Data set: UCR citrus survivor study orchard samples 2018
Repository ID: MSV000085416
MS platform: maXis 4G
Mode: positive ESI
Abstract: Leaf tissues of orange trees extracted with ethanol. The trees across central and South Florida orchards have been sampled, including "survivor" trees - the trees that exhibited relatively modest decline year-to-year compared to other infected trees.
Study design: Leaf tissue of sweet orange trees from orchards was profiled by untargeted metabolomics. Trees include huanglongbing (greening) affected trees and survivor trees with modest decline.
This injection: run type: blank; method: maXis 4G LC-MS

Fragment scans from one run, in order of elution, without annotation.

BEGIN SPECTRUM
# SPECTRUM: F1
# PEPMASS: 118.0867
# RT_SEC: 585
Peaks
76.933[14] 118.086[100]
END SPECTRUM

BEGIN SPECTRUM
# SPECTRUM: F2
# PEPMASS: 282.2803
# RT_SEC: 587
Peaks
80.948[54] 90.979[58] 95.082[96] 97.101[69] 111.084[73] 114.092[44] 124.996[88] 128.110[100] 136.113[60] 137.097[77]
140.884[60] 141.127[67] 149.130[73] 152.069[60] 156.891[52] 169.073[62] 171.084[44] 189.096[73] 201.159[56] 209.151[67]
212.200[67] 223.094[75] 227.139[27] 227.870[56] 228.230[69] 229.027[38] 247.247[81] 257.876[50] 265.056[62] 265.258[65]
269.059[50]
END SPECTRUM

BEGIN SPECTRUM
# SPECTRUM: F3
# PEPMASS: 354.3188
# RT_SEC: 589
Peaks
77.005[6] 99.061[40] 109.018[15] 109.066[11] 114.078[15] 123.045[14] 129.072[16] 132.094[14] 133.997[14] 135.063[13]
135.085[15] 159.105[12] 165.096[12] 181.083[9] 183.056[9] 184.885[13] 187.129[9] 207.042[13] 237.074[8] 256.065[6]
272.131[11] 289.258[13] 294.055[10] 294.880[16] 299.011[8] 313.292[64] 314.291[10] 314.315[11] 328.289[12] 331.218[14]
331.305[100] 332.308[31] 343.288[16] 349.313[9] 352.148[18] 352.320[10]
END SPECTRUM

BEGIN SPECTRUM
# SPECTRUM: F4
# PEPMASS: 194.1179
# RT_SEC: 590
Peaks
83.024[16] 87.046[11] 89.060[12] 108.959[11] 135.029[9] 135.046[22] 137.097[10] 161.128[11] 167.064[18] 188.965[11]
194.116[100]
END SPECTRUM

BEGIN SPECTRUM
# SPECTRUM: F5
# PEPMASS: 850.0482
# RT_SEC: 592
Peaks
89.061[23] 133.099[12] 159.090[11] 184.072[45] 186.075[12] 192.962[10] 208.925[9] 227.997[9] 236.967[10] 243.948[10]
245.937[20] 257.195[11] 259.235[12] 264.267[10] 283.208[10] 298.173[10] 309.242[11] 353.197[24] 357.228[10] 372.223[14]
444.220[11] 473.960[13] 489.009[10] 548.337[10] 589.160[16] 646.590[14] 651.020[10] 675.979[14] 808.001[100] 808.346[10]
808.935[10] 809.014[23] 811.003[10] 847.484[17] 847.728[10] 850.040[11]
END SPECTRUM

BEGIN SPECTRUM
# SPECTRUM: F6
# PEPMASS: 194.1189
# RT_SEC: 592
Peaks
113.940[14] 136.048[9] 148.115[5] 154.967[8] 165.024[9] 171.102[14] 192.109[10] 194.120[100]
END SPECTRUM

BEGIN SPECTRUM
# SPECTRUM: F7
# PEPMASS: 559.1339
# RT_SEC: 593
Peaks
109.066[13] 132.986[27] 137.063[11] 163.150[15] 169.046[10] 214.991[11] 217.084[14] 224.066[12] 253.155[15] 283.023[14]
300.102[13] 310.057[11] 352.057[12] 353.234[11] 355.064[11] 361.028[15] 369.257[15] 372.096[14] 372.792[10] 389.258[14]
411.311[13] 417.269[12] 421.324[12] 421.809[15] 443.907[12] 445.344[10] 448.899[16] 454.270[12] 489.831[11] 495.266[17]
497.247[13] 521.373[11] 544.109[17] 555.649[19] 557.533[18] 559.135[100]
END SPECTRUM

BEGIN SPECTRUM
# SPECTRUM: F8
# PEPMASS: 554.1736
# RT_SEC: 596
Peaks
81.067[21] 99.049[18] 189.053[15] 207.031[23] 210.031[14] 221.090[14] 223.063[36] 223.098[16] 225.045[100] 226.047[18]
255.120[13] 257.247[15] 267.000[34] 268.983[16] 281.051[16] 285.011[20] 286.009[14] 299.071[47] 301.209[38] 304.019[14]
324.122[15] 331.228[15] 334.083[16] 347.897[19] 352.935[14] 355.069[55] 357.062[24] 371.104[64] 372.117[17] 373.105[18]
435.079[18] 496.241[15] 515.866[14] 550.638[19] 551.634[62] 552.644[29]
END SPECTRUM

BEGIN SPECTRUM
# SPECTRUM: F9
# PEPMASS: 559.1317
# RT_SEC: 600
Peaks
82.943[13] 123.041[7] 134.018[7] 138.134[6] 198.957[6] 199.022[7] 209.026[8] 223.069[14] 223.137[6] 225.061[14]
226.043[13] 226.952[8] 227.043[7] 235.216[8] 255.029[7] 256.258[13] 263.226[7] 268.999[9] 291.074[7] 291.151[8]
299.087[7] 300.284[9] 302.943[7] 313.291[6] 355.073[8] 357.075[9] 358.066[7] 373.097[11] 374.118[9] 389.313[9]
417.368[8] 419.985[8] 495.405[8] 512.064[7] 556.427[7] 559.133[100]
END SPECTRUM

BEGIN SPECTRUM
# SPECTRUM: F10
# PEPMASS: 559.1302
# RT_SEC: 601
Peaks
97.064[9] 123.123[7] 126.017[8] 167.056[9] 195.104[7] 218.160[9] 224.064[15] 225.053[16] 226.047[7] 227.041[12]
253.101[8] 256.263[16] 287.016[8] 291.122[8] 355.059[8] 357.074[8] 357.219[9] 358.070[9] 363.250[7] 372.104[8]
373.095[19] 380.774[9] 413.283[8] 417.269[8] 424.302[9] 493.288[7] 498.768[7] 514.839[10] 516.829[9] 525.393[7]
537.902[7] 544.399[10] 556.343[7] 557.454[8] 557.520[14] 559.132[100]
END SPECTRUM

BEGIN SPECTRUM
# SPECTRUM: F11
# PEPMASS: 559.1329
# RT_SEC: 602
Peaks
83.083[7] 87.054[7] 145.103[9] 175.154[7] 182.087[5] 197.078[5] 199.124[6] 223.076[8] 227.022[5] 234.187[6]
266.997[6] 269.143[9] 297.081[9] 315.833[5] 319.223[5] 321.912[7] 333.171[5] 337.997[6] 356.075[5] 357.077[19]
372.101[5] 373.087[9] 374.091[9] 380.962[7] 383.207[6] 439.985[6] 465.299[6] 502.255[5] 510.736[7] 519.358[7]
536.923[5] 556.519[13] 557.216[5] 557.290[6] 557.420[8] 559.132[100]
END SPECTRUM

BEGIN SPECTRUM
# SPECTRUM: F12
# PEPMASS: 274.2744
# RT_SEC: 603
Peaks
111.108[7] 128.937[10] 155.074[11] 175.027[24] 180.112[5] 205.036[13] 231.876[22] 256.261[15] 259.113[10] 269.918[11]
272.217[17] 274.277[100]
END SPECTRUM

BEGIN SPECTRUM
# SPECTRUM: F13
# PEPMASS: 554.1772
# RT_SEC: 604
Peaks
132.988[7] 149.048[10] 150.043[6] 156.103[7] 177.002[8] 191.001[8] 207.033[35] 208.032[6] 223.065[49] 224.069[15]
224.923[5] 225.042[55] 226.038[13] 250.984[6] 254.104[6] 265.273[6] 267.000[23] 281.052[24] 283.032[13] 285.014[11]
297.078[8] 298.087[10] 299.060[17] 300.066[16] 318.311[5] 355.070[37] 356.069[14] 357.068[15] 371.102[100] 372.101[35]
373.095[23] 447.122[6] 550.637[7] 551.629[37] 552.589[8] 552.633[11]
END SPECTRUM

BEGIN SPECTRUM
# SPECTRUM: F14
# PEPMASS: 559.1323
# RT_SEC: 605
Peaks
75.041[2] 133.992[2] 181.120[2] 190.997[2] 208.036[2] 223.064[4] 224.064[7] 225.061[9] 226.043[5] 227.047[3]
233.186[2] 240.073[2] 244.141[2] 283.057[4] 285.007[2] 286.006[5] 287.006[3] 299.080[3] 300.232[2] 301.062[3]
301.251[2] 305.837[2] 355.073[7] 357.066[8] 361.029[2] 371.098[2] 372.105[7] 373.098[10] 373.436[2] 374.097[4]
375.099[3] 394.769[3] 485.317[2] 556.110[2] 557.268[2] 559.133[100]
END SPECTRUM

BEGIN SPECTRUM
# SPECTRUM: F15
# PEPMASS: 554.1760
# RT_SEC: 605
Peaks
149.048[5] 191.000[5] 207.034[26] 208.032[6] 209.013[6] 223.064[65] 224.063[11] 225.043[49] 226.042[17] 239.125[4]
250.967[7] 266.022[5] 267.000[15] 268.003[5] 268.991[8] 281.051[30] 283.053[6] 284.031[5] 285.009[21] 286.006[7]
297.083[17] 298.081[11] 299.062[29] 300.056[8] 301.059[6] 355.069[50] 356.068[16] 357.074[8] 359.029[6] 371.103[100]
372.102[46] 373.096[12] 375.099[6] 550.623[7] 551.636[7] 552.584[4]
END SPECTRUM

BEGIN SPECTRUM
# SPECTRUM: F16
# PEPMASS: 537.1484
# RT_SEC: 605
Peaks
91.059[18] 95.085[10] 109.100[13] 137.101[10] 149.047[12] 177.063[14] 207.032[47] 212.844[9] 223.065[38] 225.043[34]
226.042[33] 252.118[9] 265.023[23] 266.998[44] 268.983[24] 269.820[10] 281.063[15] 285.012[36] 285.063[13] 286.006[33]
287.010[16] 297.083[9] 299.059[36] 340.341[9] 344.996[9] 355.070[100] 356.066[31] 357.070[43] 371.102[100] 371.186[11]
371.237[11] 372.104[26] 373.099[22] 445.100[10] 465.204[9] 496.989[12]
END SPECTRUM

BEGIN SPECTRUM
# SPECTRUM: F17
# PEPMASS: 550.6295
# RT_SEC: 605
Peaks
99.080[6] 149.043[8] 151.030[7] 162.977[7] 191.004[25] 207.031[37] 209.013[15] 223.063[68] 225.042[73] 232.128[6]
248.988[18] 249.982[7] 250.966[14] 265.023[17] 267.002[25] 268.982[7] 281.051[38] 282.048[13] 283.032[9] 285.012[39]
297.076[7] 298.333[5] 298.358[7] 299.062[52] 300.066[15] 355.072[67] 356.077[13] 366.200[7] 371.100[100] 372.105[15]
373.077[8] 433.942[7] 477.247[5] 516.568[6] 547.495[11] 550.632[50]
END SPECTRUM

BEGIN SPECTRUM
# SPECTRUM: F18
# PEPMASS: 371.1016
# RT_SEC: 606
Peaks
91.057[26] 95.085[12] 101.100[12] 112.991[10] 123.040[12] 127.959[11] 159.965[17] 169.036[10] 177.844[15] 186.977[13]
207.023[15] 231.185[10] 233.070[10] 249.982[11] 265.025[12] 267.011[11] 281.053[15] 285.008[72] 286.011[45] 286.971[11]
287.016[11] 287.086[11] 301.940[10] 315.115[9] 321.994[12] 340.347[13] 341.775[15] 354.941[10] 355.072[100] 357.071[49]
359.273[10] 365.972[14] 369.152[10] 369.300[12] 369.357[10] 369.428[10]
END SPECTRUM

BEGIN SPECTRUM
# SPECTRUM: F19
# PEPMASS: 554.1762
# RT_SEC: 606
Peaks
190.999[8] 207.032[29] 208.029[10] 209.013[7] 209.034[12] 223.065[100] 224.067[21] 225.043[39] 226.045[15] 227.037[10]
248.985[7] 250.963[5] 265.020[7] 267.000[19] 268.980[6] 281.050[32] 282.058[8] 283.039[8] 285.009[19] 286.010[16]
287.009[5] 297.083[17] 298.085[5] 299.063[46] 300.064[12] 301.063[6] 342.017[6] 355.069[49] 356.069[19] 357.064[13]
359.029[5] 371.103[100] 372.103[32] 373.098[13] 374.103[5] 551.630[11]
END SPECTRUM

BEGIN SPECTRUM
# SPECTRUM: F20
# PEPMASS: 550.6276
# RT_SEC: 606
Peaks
95.011[6] 121.067[6] 128.954[6] 175.122[6] 179.068[5] 207.033[42] 208.032[13] 209.011[9] 223.063[91] 225.043[48]
226.046[28] 248.983[8] 250.967[16] 264.132[9] 265.023[12] 266.999[44] 281.049[26] 282.047[5] 283.031[16] 285.020[25]
286.007[9] 297.074[8] 298.225[6] 298.347[9] 299.060[66] 300.063[8] 341.251[8] 355.073[50] 371.104[100] 371.370[6]
372.094[17] 377.917[5] 380.385[7] 404.255[9] 512.015[5] 550.631[57]
END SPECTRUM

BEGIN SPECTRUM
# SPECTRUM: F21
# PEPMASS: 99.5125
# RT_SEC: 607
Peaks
82.067[52] 88.002[48] 97.008[100] 98.007[78]
END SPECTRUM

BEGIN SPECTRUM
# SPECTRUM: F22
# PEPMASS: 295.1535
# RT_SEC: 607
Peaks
83.046[15] 85.028[17] 140.917[10] 153.123[13] 163.069[13] 177.091[14] 179.180[15] 192.096[15] 200.856[11] 207.140[12]
220.002[11] 227.125[10] 231.874[14] 233.236[5] 235.891[8] 237.103[11] 241.007[10] 253.092[11] 273.033[8] 288.953[11]
293.217[10] 295.152[100]
END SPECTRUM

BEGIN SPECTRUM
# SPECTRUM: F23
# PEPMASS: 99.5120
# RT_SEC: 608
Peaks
78.998[26] 88.002[7] 88.021[12] 97.010[100] 98.008[60]
END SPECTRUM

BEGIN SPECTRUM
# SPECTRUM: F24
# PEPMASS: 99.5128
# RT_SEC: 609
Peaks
88.004[100] 89.002[72] 94.944[33] 97.008[91]
END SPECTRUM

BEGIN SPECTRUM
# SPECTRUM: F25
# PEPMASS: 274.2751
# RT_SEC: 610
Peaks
83.083[15] 121.099[13] 158.981[13] 181.121[9] 188.118[17] 189.049[11] 195.103[6] 201.865[9] 213.845[11] 214.920[11]
219.982[6] 230.984[8] 237.092[22] 246.141[5] 250.874[11] 274.277[100]
END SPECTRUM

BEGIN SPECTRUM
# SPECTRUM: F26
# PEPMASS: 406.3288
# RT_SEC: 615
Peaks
93.032[24] 113.063[15] 125.056[15] 149.096[19] 153.055[18] 184.074[23] 193.155[13] 207.092[12] 231.101[14] 250.178[17]
264.214[14] 272.990[10] 279.267[11] 293.853[8] 294.834[16] 327.303[9] 337.196[10] 345.204[16] 345.313[13] 346.162[14]
351.145[15] 358.884[15] 360.301[14] 363.093[13] 365.857[11] 391.348[20] 404.228[15] 404.323[8] 406.330[100]
END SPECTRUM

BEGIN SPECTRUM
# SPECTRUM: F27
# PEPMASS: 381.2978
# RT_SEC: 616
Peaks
82.945[3] 123.042[6] 128.953[3] 137.060[6] 155.011[3] 163.143[3] 168.147[4] 181.163[3] 184.075[3] 213.060[3]
217.036[3] 222.159[2] 227.229[4] 249.049[1] 251.088[4] 251.130[2] 252.129[2] 253.110[3] 255.117[2] 264.932[3]
267.162[3] 320.902[3] 335.006[3] 338.337[5] 339.142[3] 340.226[2] 341.169[4] 357.257[3] 363.237[3] 378.800[3]
379.129[3] 381.297[100]
END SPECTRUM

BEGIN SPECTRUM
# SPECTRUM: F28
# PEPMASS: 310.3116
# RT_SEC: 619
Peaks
83.084[49] 95.073[10] 97.062[8] 101.058[15] 103.950[12] 111.079[12] 114.093[10] 121.102[15] 123.030[10] 123.111[12]
125.098[8] 149.131[8] 169.082[12] 183.176[10] 184.891[11] 219.211[8] 237.091[5] 237.107[7] 251.132[11] 257.812[8]
265.061[9] 267.147[12] 268.253[10] 275.281[12] 293.287[7] 294.292[18] 310.314[100]
END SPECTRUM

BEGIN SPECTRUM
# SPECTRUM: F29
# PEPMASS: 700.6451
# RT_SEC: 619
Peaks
98.984[3] 124.999[5] 177.156[3] 182.891[3] 183.100[3] 184.036[3] 184.074[100] 184.971[3] 185.082[4] 230.814[3]
235.850[4] 249.007[3] 253.174[3] 280.271[4] 283.029[4] 296.298[3] 298.312[3] 302.270[4] 305.093[3] 316.280[3]
339.150[3] 413.075[3] 484.320[3] 516.623[3] 520.359[4] 526.109[3] 640.359[3] 655.667[3] 660.316[3] 679.671[4]
688.118[3] 691.932[3] 692.113[4] 697.676[5] 698.662[5] 700.654[12]
END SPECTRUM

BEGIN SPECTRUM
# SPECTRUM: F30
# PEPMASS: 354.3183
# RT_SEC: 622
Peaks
80.949[9] 89.075[9] 103.057[31] 107.088[8] 111.061[10] 113.042[8] 113.078[9] 115.055[10] 121.068[13] 125.123[11]
131.090[26] 135.082[11] 139.075[14] 149.020[13] 159.120[10] 167.062[17] 184.074[20] 184.885[10] 200.970[13] 221.149[13]
223.028[12] 253.294[9] 253.837[8] 265.101[11] 265.228[11] 296.297[11] 298.282[10] 298.956[11] 313.296[31] 313.729[13]
314.300[17] 331.304[100] 332.304[43] 343.798[10] 349.313[24] 354.318[42]
END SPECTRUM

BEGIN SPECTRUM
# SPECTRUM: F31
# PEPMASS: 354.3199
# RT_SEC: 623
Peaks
75.026[13] 85.012[6] 85.046[11] 85.104[9] 93.041[11] 95.016[22] 99.062[23] 108.064[7] 109.104[9] 124.830[10]
127.094[6] 131.089[9] 139.110[7] 141.094[7] 141.110[8] 147.017[7] 151.146[9] 159.968[7] 167.007[6] 167.180[7]
209.078[9] 211.094[8] 226.771[9] 269.142[9] 274.065[9] 288.031[8] 295.279[8] 310.311[6] 313.292[37] 314.243[6]
314.292[9] 331.301[100] 332.310[17] 349.304[7] 352.333[6] 354.318[36]
END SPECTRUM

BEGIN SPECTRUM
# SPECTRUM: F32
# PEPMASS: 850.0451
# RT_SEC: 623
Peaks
81.072[8] 86.098[10] 98.006[12] 123.086[9] 138.053[18] 155.980[9] 163.076[8] 177.108[11] 184.073[33] 201.019[11]
226.077[10] 241.039[11] 245.938[16] 248.917[9] 282.287[15] 285.032[9] 298.273[11] 299.920[9] 310.909[12] 319.927[18]
322.070[11] 359.158[8] 401.218[10] 425.371[8] 463.963[8] 590.524[10] 592.510[10] 593.576[9] 630.515[9] 666.384[9]
675.933[8] 807.921[8] 807.999[100] 809.015[17] 826.927[8] 845.431[14]
END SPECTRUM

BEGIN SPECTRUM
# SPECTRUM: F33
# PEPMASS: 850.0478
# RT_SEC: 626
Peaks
123.115[14] 124.997[13] 167.940[13] 175.149[13] 184.072[46] 191.069[11] 196.963[11] 210.915[11] 227.030[12] 227.923[25]
254.973[10] 268.824[14] 274.191[10] 278.274[10] 322.951[19] 340.933[14] 353.861[10] 359.944[24] 414.765[13] 454.955[10]
459.882[11] 461.317[11] 574.460[13] 583.377[11] 583.962[10] 638.959[12] 653.282[11] 655.961[11] 671.611[10] 675.986[18]
681.575[10] 796.742[11] 808.007[100] 809.004[11] 809.967[11] 832.238[12]
END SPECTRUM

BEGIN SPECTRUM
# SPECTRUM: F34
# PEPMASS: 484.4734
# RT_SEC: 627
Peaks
88.077[12] 108.039[13] 123.039[9] 125.100[15] 127.072[20] 137.014[10] 153.003[31] 157.101[11] 164.080[12] 200.195[12]
205.082[11] 205.191[17] 209.116[19] 228.227[10] 228.244[9] 239.113[25] 243.206[18] 255.236[10] 256.262[31] 257.270[11]
269.190[10] 281.959[10] 283.264[12] 285.139[10] 288.188[10] 297.132[11] 298.108[13] 313.686[17] 317.078[11] 394.007[12]
407.301[13] 415.208[10] 416.867[13] 466.345[10] 469.370[15] 484.474[100]
END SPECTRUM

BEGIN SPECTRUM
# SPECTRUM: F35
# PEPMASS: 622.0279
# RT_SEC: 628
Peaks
104.107[4] 109.098[4] 124.004[4] 132.986[3] 137.008[3] 149.945[4] 184.078[4] 186.966[4] 223.140[5] 238.227[3]
241.947[6] 246.920[4] 248.915[4] 251.093[4] 252.947[4] 256.249[4] 267.162[4] 283.254[3] 296.258[4] 310.341[6]
322.353[4] 331.946[7] 348.363[4] 350.382[5] 354.946[4] 368.391[5] 370.965[3] 372.954[4] 398.983[4] 415.975[5]
431.997[4] 477.313[4] 477.977[4] 531.625[4] 540.019[3] 622.031[100]
END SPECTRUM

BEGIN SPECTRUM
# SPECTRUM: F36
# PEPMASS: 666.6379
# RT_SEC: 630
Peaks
80.025[18] 115.087[31] 117.004[22] 133.974[18] 152.145[13] 163.151[14] 188.959[17] 213.028[13] 218.080[18] 237.121[22]
237.223[13] 263.257[15] 264.268[20] 281.136[17] 283.115[13] 283.274[15] 292.293[20] 299.286[19] 300.264[18] 311.294[80]
319.315[16] 336.904[13] 353.192[16] 364.091[13] 369.157[15] 378.370[16] 426.399[16] 437.362[15] 438.232[13] 447.305[16]
491.388[16] 627.217[27] 663.801[16] 664.430[14] 664.536[18] 666.646[100]
END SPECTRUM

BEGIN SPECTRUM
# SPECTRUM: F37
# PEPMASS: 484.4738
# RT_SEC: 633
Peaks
80.060[17] 88.075[11] 115.958[12] 123.076[14] 131.078[10] 135.112[13] 137.007[25] 139.077[11] 147.116[11] 151.034[10]
153.006[15] 155.017[12] 179.938[11] 181.083[18] 199.141[12] 228.228[21] 250.090[16] 255.002[11] 256.026[15] 256.264[26]
265.108[13] 281.138[14] 283.031[17] 283.262[29] 288.958[11] 290.883[13] 299.165[12] 313.129[12] 320.229[16] 356.140[12]
407.305[11] 407.333[19] 411.037[14] 441.313[18] 480.212[12] 484.475[100]
END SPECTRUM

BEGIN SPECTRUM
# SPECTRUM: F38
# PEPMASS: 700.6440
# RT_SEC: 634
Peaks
95.083[5] 111.080[7] 125.000[10] 128.095[8] 138.054[6] 184.074[100] 209.089[5] 210.080[6] 229.996[7] 233.172[5]
236.136[5] 251.192[5] 257.230[7] 264.267[5] 278.282[5] 282.285[6] 283.278[6] 330.298[6] 338.965[5] 344.078[5]
355.083[7] 355.945[5] 356.064[7] 358.777[7] 387.330[6] 442.268[7] 488.141[10] 521.117[5] 598.537[7] 607.399[7]
660.448[6] 694.934[6] 698.601[6] 698.662[6] 698.708[6] 700.640[30]
END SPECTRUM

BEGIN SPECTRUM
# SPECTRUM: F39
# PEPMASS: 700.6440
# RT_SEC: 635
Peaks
113.064[7] 125.000[9] 133.088[7] 143.087[7] 165.163[7] 166.088[7] 184.075[100] 185.075[16] 191.186[8] 237.017[6]
279.033[6] 279.233[6] 281.028[6] 298.269[10] 299.283[9] 300.288[9] 309.123[6] 311.304[14] 312.298[6] 316.280[7]
325.167[6] 325.272[6] 355.070[8] 371.103[12] 399.298[8] 430.105[7] 460.371[6] 506.779[9] 513.427[7] 524.462[9]
682.649[8] 683.631[6] 697.505[6] 697.657[12] 698.687[10] 700.644[24]
END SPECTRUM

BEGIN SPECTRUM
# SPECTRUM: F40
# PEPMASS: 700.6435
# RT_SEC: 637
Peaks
81.026[8] 93.068[7] 109.103[8] 121.103[7] 146.093[8] 184.073[100] 185.075[11] 202.085[7] 226.952[7] 232.903[8]
237.223[8] 255.300[7] 264.226[9] 266.259[8] 275.212[8] 280.250[9] 281.904[12] 282.279[9] 298.266[17] 300.294[9]
311.299[14] 313.302[10] 316.289[9] 316.993[9] 355.279[9] 366.329[7] 387.306[10] 388.101[7] 423.324[7] 429.281[8]
530.857[11] 645.438[7] 685.583[10] 698.635[23] 698.690[13] 700.646[33]
END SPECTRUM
